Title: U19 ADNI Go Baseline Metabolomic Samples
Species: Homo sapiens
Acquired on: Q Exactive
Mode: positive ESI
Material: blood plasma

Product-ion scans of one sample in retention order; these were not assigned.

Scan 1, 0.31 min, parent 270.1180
pico 80.9484 intens. 999
pico 234.9812 intens. 217
pico 135.0028 intens. 200
pico 212.9994 intens. 157
pico 261.0139 intens. 50
pico 243.0036 intens. 47

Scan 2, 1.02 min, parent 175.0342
pico 125.0025 intens. 999
pico 128.9508 intens. 895
pico 106.9922 intens. 603
pico 146.9613 intens. 437
pico 175.0340 intens. 384
pico 158.0027 intens. 350
pico 135.9452 intens. 318
pico 88.9689 intens. 237
pico 97.0079 intens. 191
pico 158.9612 intens. 187
pico 151.9375 intens. 184
pico 90.9481 intens. 147
pico 153.9558 intens. 142
pico 92.9007 intens. 104

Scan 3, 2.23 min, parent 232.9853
pico 153.0285 intens. 999
pico 232.9852 intens. 798
pico 125.9358 intens. 133
pico 164.9205 intens. 65
pico 154.0318 intens. 60
pico 199.0961 intens. 49
pico 169.9275 intens. 48
pico 113.9639 intens. 43
pico 208.9529 intens. 41

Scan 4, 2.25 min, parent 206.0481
pico 84.9602 intens. 999
pico 143.9967 intens. 520
pico 125.9863 intens. 263
pico 102.9706 intens. 211
pico 120.9810 intens. 104
pico 116.0529 intens. 73
pico 166.0076 intens. 52
pico 59.0499 intens. 51
pico 140.1271 intens. 50
pico 88.0220 intens. 49
pico 148.0717 intens. 47
pico 194.8433 intens. 46
pico 93.0704 intens. 46
pico 149.0059 intens. 42

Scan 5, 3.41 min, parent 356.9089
pico 90.9771 intens. 999
pico 220.9344 intens. 542
pico 288.9210 intens. 253
pico 80.9483 intens. 99
pico 141.9005 intens. 45
pico 145.9064 intens. 43
pico 100.0379 intens. 41

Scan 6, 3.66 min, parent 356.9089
pico 90.9770 intens. 999
pico 220.9341 intens. 535
pico 288.9212 intens. 223
pico 80.9484 intens. 58
pico 289.9244 intens. 40

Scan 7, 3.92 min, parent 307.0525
pico 307.0526 intens. 999
pico 90.9770 intens. 513
pico 263.0629 intens. 231
pico 80.9484 intens. 124
pico 211.1867 intens. 65
pico 89.9846 intens. 62
pico 232.1807 intens. 60
pico 84.0988 intens. 60
pico 126.9229 intens. 58
pico 78.9392 intens. 56
pico 82.1047 intens. 54
pico 68.9515 intens. 52

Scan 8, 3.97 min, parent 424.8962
pico 90.9771 intens. 999
pico 220.9341 intens. 666
pico 288.9208 intens. 329
pico 80.9483 intens. 149
pico 82.9455 intens. 66
pico 386.3224 intens. 66
pico 64.9782 intens. 56
pico 242.2092 intens. 54
pico 276.8799 intens. 53
pico 270.1132 intens. 51
pico 78.0501 intens. 43
pico 76.0976 intens. 43
pico 50.9197 intens. 41
pico 72.9762 intens. 41

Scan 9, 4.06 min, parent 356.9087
pico 90.9771 intens. 999
pico 220.9344 intens. 618
pico 288.9213 intens. 209
pico 80.9484 intens. 88
pico 82.9454 intens. 63
pico 164.9203 intens. 52
pico 339.0161 intens. 43
pico 276.7162 intens. 42
pico 299.7839 intens. 40

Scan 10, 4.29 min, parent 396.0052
pico 256.0010 intens. 999
pico 62.9824 intens. 694
pico 228.0174 intens. 210
pico 169.0497 intens. 129
pico 257.0044 intens. 111
pico 192.0393 intens. 99
pico 115.0326 intens. 56
pico 216.0090 intens. 46
pico 212.9936 intens. 44

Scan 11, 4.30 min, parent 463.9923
pico 256.0010 intens. 999
pico 62.9824 intens. 311
pico 228.0174 intens. 244
pico 169.0496 intens. 133
pico 396.0046 intens. 127
pico 90.9771 intens. 115
pico 80.9484 intens. 111
pico 257.0033 intens. 103
pico 277.9827 intens. 73
pico 193.1452 intens. 68
pico 204.9772 intens. 66
pico 146.0327 intens. 65
pico 181.1995 intens. 60
pico 264.2029 intens. 60

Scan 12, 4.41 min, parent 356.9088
pico 90.9771 intens. 999
pico 220.9344 intens. 677
pico 288.9215 intens. 320
pico 80.9484 intens. 86
pico 96.9221 intens. 67
pico 164.9200 intens. 53
pico 82.9454 intens. 52

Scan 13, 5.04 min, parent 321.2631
pico 321.2588 intens. 999
pico 128.9535 intens. 374
pico 90.9771 intens. 324
pico 80.9484 intens. 225
pico 89.0603 intens. 201
pico 82.9454 intens. 184
pico 106.9510 intens. 176
pico 107.9670 intens. 129
pico 71.0862 intens. 125
pico 276.8014 intens. 119
pico 140.1417 intens. 117
pico 257.1278 intens. 117
pico 192.0265 intens. 112
pico 184.0421 intens. 108

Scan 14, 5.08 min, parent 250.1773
pico 250.1773 intens. 999
pico 80.9483 intens. 474
pico 90.9771 intens. 274
pico 226.9228 intens. 75
pico 102.9011 intens. 74
pico 215.8935 intens. 74
pico 80.9504 intens. 71
pico 210.8012 intens. 69
pico 81.0705 intens. 68

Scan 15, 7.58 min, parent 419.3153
pico 71.0861 intens. 999
pico 149.0232 intens. 883
pico 85.1016 intens. 423
pico 57.0706 intens. 329
pico 150.0267 intens. 77
pico 72.0895 intens. 44

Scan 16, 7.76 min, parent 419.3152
pico 149.0232 intens. 999
pico 71.0862 intens. 421
pico 85.1017 intens. 234
pico 57.0706 intens. 222
pico 150.0265 intens. 84

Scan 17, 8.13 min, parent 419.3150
pico 149.0233 intens. 999
pico 71.0862 intens. 733
pico 85.1017 intens. 411
pico 57.0706 intens. 387
pico 150.0264 intens. 90
pico 72.0895 intens. 65
pico 86.1050 intens. 49
pico 323.9895 intens. 44

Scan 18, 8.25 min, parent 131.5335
pico 88.0047 intens. 999
pico 97.0099 intens. 551
pico 89.0024 intens. 438
pico 115.9642 intens. 401
pico 98.0076 intens. 250
pico 117.9596 intens. 163
pico 111.0204 intens. 57
pico 116.9720 intens. 54
pico 100.0143 intens. 46

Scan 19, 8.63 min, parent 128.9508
pico 87.0045 intens. 999
pico 113.9638 intens. 633
pico 96.0097 intens. 130
pico 77.9992 intens. 75
pico 86.0068 intens. 56
pico 111.9685 intens. 45
